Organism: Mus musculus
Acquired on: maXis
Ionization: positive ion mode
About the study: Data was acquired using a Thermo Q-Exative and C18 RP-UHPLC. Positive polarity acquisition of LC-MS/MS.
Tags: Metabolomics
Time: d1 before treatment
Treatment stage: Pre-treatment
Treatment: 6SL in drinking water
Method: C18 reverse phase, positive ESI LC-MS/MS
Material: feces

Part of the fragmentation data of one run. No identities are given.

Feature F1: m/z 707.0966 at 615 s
strong (>30%): 707.096
weak (<5%): 108.079 115.069 117.083 157.112 359.198 361.198 389.222 395.220 402.241 409.237 429.263 431.245 433.250 439.248 446.251 463.256 489.295 563.335 651.385 652.381 658.068 658.399 658.732 659.074 664.395 671.399 675.160

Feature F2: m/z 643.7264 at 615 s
strong (>30%): 643.726
weak (<5%): 108.078 175.123 186.113 313.172 342.198 375.208 380.221 389.224 400.237 402.225 409.241 438.759 447.260 459.261 460.265 467.278 489.283 489.793 505.296 525.323 549.331 563.339 608.363 621.381 641.879

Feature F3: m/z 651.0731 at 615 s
strong (>30%): 117.083 175.118 313.177 331.179 337.184 361.192 366.200 366.703 371.212 380.218 380.717 389.224 395.226 409.237 419.233 424.242 429.251 431.753 438.257 447.260 453.264 467.282 477.273 478.271 482.277 489.285 505.298 563.338

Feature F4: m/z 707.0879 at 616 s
strong (>30%): 707.089
weak (<5%): 117.082 175.119 331.181 388.212 391.195 410.221 438.255 439.241 447.258 467.270 468.261 505.296 511.293 555.320 563.335 607.350 621.365 658.053 658.389 658.733 664.382 674.879 679.405

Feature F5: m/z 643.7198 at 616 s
strong (>30%): 643.719
weak (<5%): 117.080 313.173 331.183 335.188 373.205 380.216 389.221 402.227 402.726 409.233 431.253 438.256 447.259 448.258 460.264 460.764 489.282 491.286 505.294 547.320 549.323 563.333 607.352 621.373 641.874 642.115

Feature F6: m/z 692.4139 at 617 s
strong (>30%): 692.414
weak (<5%): 99.073 117.082 157.109 313.172 373.213 380.213 405.214 438.250 447.256 467.270 475.265 491.277 504.285 504.794 505.288 511.296 518.292 533.307 533.805 607.365 621.371 643.384 643.715 644.052 644.384 675.148 675.637

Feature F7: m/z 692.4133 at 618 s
strong (>30%): 692.413
weak (<5%): 117.081 133.076 175.116 233.155 331.182 361.185 388.208 389.219 405.213 409.229 417.229 424.236 437.239 438.747 446.249 446.749 447.254 467.775 504.289 505.296 522.292 533.305 643.378 643.714 644.050 675.137 679.406

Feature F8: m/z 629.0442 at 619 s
strong (>30%): 629.044
weak (<5%): 115.066 175.120 186.106 313.175 331.181 351.193 389.220 409.234 409.733 429.245 438.254 438.755 447.254 467.272 467.772 496.286 505.296 525.808 563.333 564.333 621.368 622.370 627.469

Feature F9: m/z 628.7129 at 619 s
strong (>30%): 628.712
weak (<5%): 117.084 331.183 380.213 380.718 389.220 390.228 409.237 438.255 438.756 447.260 467.273 496.288 505.296 506.304 563.337 612.366 621.369 622.368

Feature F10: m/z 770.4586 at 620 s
strong (>30%): 770.460
weak (<5%): 115.069 151.073 195.104 303.153 388.216 389.225 424.236 425.230 431.247 432.738 439.742 489.278 497.284 547.292 555.344 643.718 706.756 707.089 716.070 716.426 721.423 721.771 722.097 722.430 722.773 733.668 750.936

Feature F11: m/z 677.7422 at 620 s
strong (>30%): 677.741
medium (5-30%): 674.891 675.398
weak (<5%): 108.078 137.099 313.173 331.182 389.217 395.223 424.237 447.262 453.758 460.259 477.265 482.282 505.298 506.314 563.336 621.369 622.373 629.048 629.382 642.375 658.056 658.745 675.050 675.137 675.640

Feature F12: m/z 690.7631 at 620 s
strong (>30%): 175.122 186.111 331.186 380.217 388.214 389.220 405.214 409.240 409.740 417.230 433.248 438.254 438.752 446.251 447.258 453.263 463.250 467.278 475.269 489.281 504.291 505.296 563.334 643.386 643.722 644.055 644.388 688.410

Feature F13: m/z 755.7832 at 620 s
strong (>30%): 755.785
medium (5-30%): 706.760 707.092 707.424
weak (<5%): 99.075 177.098 233.796 366.199 419.228 424.246 424.741 447.268 505.296 533.305 534.308 561.325 623.346 692.081 692.418 707.225 707.755 708.087 711.913 736.432 737.446 752.106 753.431 753.777

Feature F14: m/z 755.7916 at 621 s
strong (>30%): 755.792
weak (<5%): 99.072 157.113 177.104 333.162 387.210 395.226 402.236 405.220 433.250 453.263 475.273 475.776 548.305 605.362 677.748 692.080 692.416 701.767 706.761 707.092 707.429 707.766 708.100 722.411 739.436 752.786 754.050

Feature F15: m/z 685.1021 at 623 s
strong (>30%): 133.078 175.124 191.116 233.162 347.188 359.201 380.223 388.220 405.225 409.243 409.743 417.245 417.746 438.262 446.260 447.267 463.262 475.282 475.782 496.302 504.299 521.303 533.821 583.354 629.059 629.395 643.397 683.076

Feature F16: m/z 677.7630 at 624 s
strong (>30%): 677.763
weak (<5%): 361.205 366.210 380.230 389.233 395.232 409.246 409.747 419.242 424.254 438.267 447.275 467.284 477.280 482.290 505.317 511.312 535.322 563.352 621.390 629.063 629.734 651.401 675.157

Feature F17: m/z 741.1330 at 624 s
strong (>30%): 741.134
weak (<5%): 115.070 133.081 345.191 388.223 395.232 403.229 424.249 432.245 433.256 447.275 461.264 475.283 482.285 497.292 504.300 511.320 526.314 549.337 621.390 665.423 677.429 679.434 692.098 692.439 692.775 693.110 737.464

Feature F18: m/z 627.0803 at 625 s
strong (>30%): 117.086 233.164 313.184 331.191 351.210 371.224 380.227 389.233 390.238 400.740 409.249 409.753 438.267 447.273 448.278 467.285 467.789 496.301 496.807 505.313 525.334 563.349 564.357 621.391 624.018 624.349

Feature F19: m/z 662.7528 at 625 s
strong (>30%): 662.752
weak (<5%): 108.081 117.086 129.050 175.124 233.165 373.218 380.231 402.235 429.269 431.261 433.262 438.266 460.282 489.291 491.297 496.308 505.314 563.351 608.380 621.386 622.391

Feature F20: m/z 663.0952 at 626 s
strong (>30%): 663.096
weak (<5%): 99.079 117.087 157.100 179.109 313.187 344.209 373.725 380.233 389.237 402.241 409.758 431.268 433.265 447.278 460.291 467.298 489.308 491.302 496.812 505.319 563.361 621.401 622.408 627.056 661.434

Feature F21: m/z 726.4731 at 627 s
strong (>30%): 726.475
weak (<5%): 117.090 350.219 373.231 389.242 395.238 410.247 438.277 439.264 447.281 453.282 489.309 496.322 504.312 505.321 525.336 554.350 555.352 663.097 677.436 677.773 678.106 678.443 678.784 679.442 709.451 723.468 724.475

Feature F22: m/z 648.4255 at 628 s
strong (>30%): 648.426
weak (<5%): 108.084 117.090 233.167 255.151 371.234 380.237 380.744 387.227 389.244 409.257 438.772 447.278 467.291 496.310 505.320 525.333 525.364 525.836 563.363 612.404 621.402 628.742 629.076 629.410 645.911 646.744

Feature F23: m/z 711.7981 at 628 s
strong (>30%): 711.800
medium (5-30%): 663.438
weak (<5%): 115.073 351.209 389.250 417.254 431.279 433.266 438.285 447.279 463.266 491.308 504.314 525.341 533.337 591.373 621.403 662.764 663.102 663.773 664.106 692.109 692.453 692.788 709.110 709.456 709.721 710.201

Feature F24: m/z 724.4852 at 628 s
strong (>30%): 117.087 175.129 179.111 233.168 373.226 381.225 389.244 391.221 410.249 438.280 447.283 489.305 496.313 497.313 505.323 621.406 623.386 677.446 677.775 678.112 678.438 679.440 689.676 721.130 721.466 721.796 722.142 722.461

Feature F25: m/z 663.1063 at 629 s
strong (>30%): 663.107
weak (<5%): 117.090 175.131 233.173 375.230 389.243 402.252 409.260 431.270 433.269 438.280 447.286 460.290 467.299 489.309 496.319 505.328 518.334 525.337 547.352 549.351 563.366 621.405

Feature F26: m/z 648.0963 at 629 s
strong (>30%): 648.095
weak (<5%): 117.089 175.127 313.193 331.206 371.236 380.237 389.245 409.264 438.280 438.780 447.288 467.299 467.807 496.327 496.820 505.326 525.345 563.363 564.365 621.406 628.753 629.418 645.413 645.660 645.915 646.167

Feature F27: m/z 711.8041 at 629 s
strong (>30%): 711.804
weak (<5%): 361.212 380.246 388.241 405.244 409.265 417.261 438.280 446.274 446.780 447.285 475.301 482.307 487.316 496.322 504.317 505.322 533.333 563.360 662.771 663.107 663.441 664.110 676.687 678.424 695.436 709.706 709.974

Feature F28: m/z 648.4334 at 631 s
strong (>30%): 648.433
weak (<5%): 117.089 157.103 175.133 313.193 331.202 351.218 380.241 389.246 409.260 409.763 410.261 429.276 438.281 447.286 496.323 503.313 505.328 554.359 563.367 645.415 645.667 645.920 646.419

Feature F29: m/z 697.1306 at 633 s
strong (>30%): 697.131
weak (<5%): 117.088 157.119 186.121 233.185 361.218 395.242 409.257 419.257 424.261 424.770 433.271 438.279 447.288 453.291 482.306 496.321 496.828 511.330 563.369 621.411 648.099 648.425 648.770 649.097 651.419 677.460 678.934

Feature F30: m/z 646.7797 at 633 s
strong (>30%): 117.089 175.131 233.169 313.195 331.202 351.217 371.235 380.239 380.740 389.244 409.260 409.762 438.284 438.786 447.288 448.288 467.301 467.807 496.319 505.327 506.328 563.368 564.371 621.408

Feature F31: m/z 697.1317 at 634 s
strong (>30%): 697.131
weak (<5%): 117.090 175.132 389.247 395.250 409.263 419.257 424.268 438.287 438.775 447.289 453.288 453.787 467.296 482.308 505.325 563.375 593.380 648.098 648.432 648.767 649.104 651.422 678.431 679.454 695.441

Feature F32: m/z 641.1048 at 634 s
strong (>30%): 117.089 255.154 313.193 322.200 331.205 342.212 351.217 371.237 380.242 380.744 389.244 409.261 409.763 438.281 438.779 447.287 467.305 467.802 496.323 505.327 525.342 554.865
medium (5-30%): 233.170 400.251 437.277 496.823 563.372 621.414

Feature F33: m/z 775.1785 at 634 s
strong (>30%): 775.178
medium (5-30%): 726.812
weak (<5%): 305.154 395.241 402.247 409.257 424.259 432.264 438.285 439.277 453.290 490.807 505.320 519.827 662.760 697.794 711.461 711.808 712.140 720.799 726.149 726.482 727.144 727.493 727.789 754.481 772.184 772.490

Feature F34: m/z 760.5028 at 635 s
strong (>30%): 760.504
medium (5-30%): 711.469 711.804 712.140 712.472
weak (<5%): 115.074 157.119 221.002 286.155 352.215 366.220 388.238 403.744 446.280 453.292 475.302 475.791 482.311 504.314 520.321 648.441 649.426 696.802 706.788 709.456 712.751 712.806 753.483

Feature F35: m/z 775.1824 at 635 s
strong (>30%): 775.182
weak (<5%): 117.090 175.127 359.215 381.236 403.243 424.754 425.252 467.809 483.797 518.333 518.837 662.771 681.429 696.806 697.134 697.456 712.147 716.480 726.158 726.485 727.143 727.186 755.502 755.843 769.507 773.006 773.484

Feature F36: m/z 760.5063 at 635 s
strong (>30%): 760.507
medium (5-30%): 711.810 712.142
weak (<5%): 388.241 410.254 417.266 424.278 430.267 461.281 475.303 504.323 505.322 510.323 532.343 627.415 648.435 648.770 682.466 697.139 711.472 712.478 712.814 713.433 714.135 726.465 740.829 741.162 753.505

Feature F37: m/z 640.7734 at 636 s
strong (>30%): 117.091 175.132 313.196 351.221 380.243 380.741 389.247 409.265 409.767 429.278 438.284 438.787 447.288 467.305 467.808 496.325 505.333 525.348 525.845 621.412
medium (5-30%): 157.100 233.172 342.217 371.234 448.292 496.827 554.865 563.374

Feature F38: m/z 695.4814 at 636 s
strong (>30%): 438.285 648.100 648.436 648.767 649.102
medium (5-30%): 186.120 366.228 389.246 395.249 395.744 409.760 419.257 424.267 433.273 453.288 482.309 496.827 505.328 511.327 535.339 540.350 563.371 621.408 651.425 679.452 692.452 693.199 693.450

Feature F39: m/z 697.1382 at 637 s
strong (>30%): 697.139
weak (<5%): 117.091 313.197 351.223 361.217 366.228 371.240 380.247 389.250 402.259 409.267 419.260 424.272 438.285 447.290 453.291 489.323 496.324 505.334 511.334 563.372 621.416 648.106 648.437 648.769 649.106 651.424 679.457

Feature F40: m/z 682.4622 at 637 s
strong (>30%): 682.462
weak (<5%): 115.077 175.135 186.123 215.143 255.155 371.239 375.236 380.243 389.251 409.264 409.771 431.276 433.273 438.283 447.290 460.298 460.804 505.329 662.781 665.439 667.676 678.942 679.194 679.688 680.459

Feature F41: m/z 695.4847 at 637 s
strong (>30%): 453.292 648.103 648.442 648.775 649.108 693.204 693.456
medium (5-30%): 117.091 331.210 361.216 380.242 389.251 395.252 409.262 419.263 424.267 438.289 447.287 477.306 482.312 482.812 491.317 563.370 621.416 651.424 692.463 692.946 693.704

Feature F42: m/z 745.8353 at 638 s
strong (>30%): 745.836
medium (5-30%): 696.804 697.135 697.470
weak (<5%): 175.136 233.177 315.191 366.223 372.234 388.243 395.753 417.767 419.258 424.777 468.292 482.299 562.868 605.401 607.395 648.440 697.809 698.139 698.491 709.474 726.160 726.483 742.493 743.678

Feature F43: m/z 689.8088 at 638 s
strong (>30%): 117.089 303.174 361.218 373.236 375.231 380.243 389.245 395.247 409.263 409.768 419.259 424.273 431.282 447.290 453.287 453.791 460.299 467.307 482.315 505.339 511.329 511.831 569.372 648.107 648.437 649.095 668.124 679.453

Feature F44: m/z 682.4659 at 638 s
strong (>30%): 682.466
weak (<5%): 117.090 351.223 371.235 373.238 375.235 379.233 380.247 389.250 409.271 431.779 433.278 438.288 447.294 460.298 467.314 489.319 489.820 496.330 505.339 518.347 549.356 607.405 621.415 645.668 662.776 663.454 679.457

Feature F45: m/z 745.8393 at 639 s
strong (>30%): 745.840
medium (5-30%): 696.804 697.472
weak (<5%): 172.101 255.155 381.231 410.256 447.287 449.275 463.283 468.795 482.312 540.855 555.363 563.379 569.874 621.413 622.426 648.446 681.436 682.467 697.139 697.813 698.158 698.477 704.950 726.824 738.506

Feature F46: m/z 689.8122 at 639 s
strong (>30%): 175.135 361.221 366.230 366.729 380.241 386.254 389.252 395.250 402.252 409.269 419.265 424.273 433.285 438.285 438.791 447.294 453.295 453.796 511.338 511.837 569.388 593.387 648.103 648.436 667.452 668.122 688.130 688.222

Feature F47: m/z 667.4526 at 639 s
strong (>30%): 667.454
medium (5-30%): 648.440
weak (<5%): 87.046 157.123 158.962 175.138 186.122 351.733 371.240 380.244 380.741 389.255 408.269 409.263 438.775 466.300 467.305 505.332 525.348 563.382 583.420 622.426 634.424 648.105 648.778 649.091

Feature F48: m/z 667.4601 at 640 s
strong (>30%): 667.460
weak (<5%): 117.090 175.138 233.179 351.232 380.247 389.257 409.268 437.277 438.287 447.305 467.309 487.329 503.331 505.345 525.361 563.383 612.406 621.421 634.920 648.110 648.451

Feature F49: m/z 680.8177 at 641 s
strong (>30%): 157.124 233.171 351.227 375.237 389.255 402.263 431.280 438.291 447.296 460.302 489.323 489.831 491.326 505.339 518.347 547.360 563.385 606.406 607.408 621.422 665.453

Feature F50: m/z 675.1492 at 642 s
strong (>30%): 117.094 179.116 313.207 351.736 373.245 373.747 375.242 380.252 380.755 389.259 402.265 402.774 409.272 431.290 433.284 438.296 438.792 447.302 460.309 467.320 467.815 491.330 496.334 509.347 518.354 525.365 547.373 671.706

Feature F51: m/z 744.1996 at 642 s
strong (>30%): 380.750 389.257 409.278 410.262 438.287 438.802 439.285 446.288 447.302 467.310 468.307 505.344 507.321 555.372 621.428 679.473 681.450 682.824 696.822 697.155 697.488 737.516 740.165 740.510 740.843 741.169
medium (5-30%): 405.254 622.436
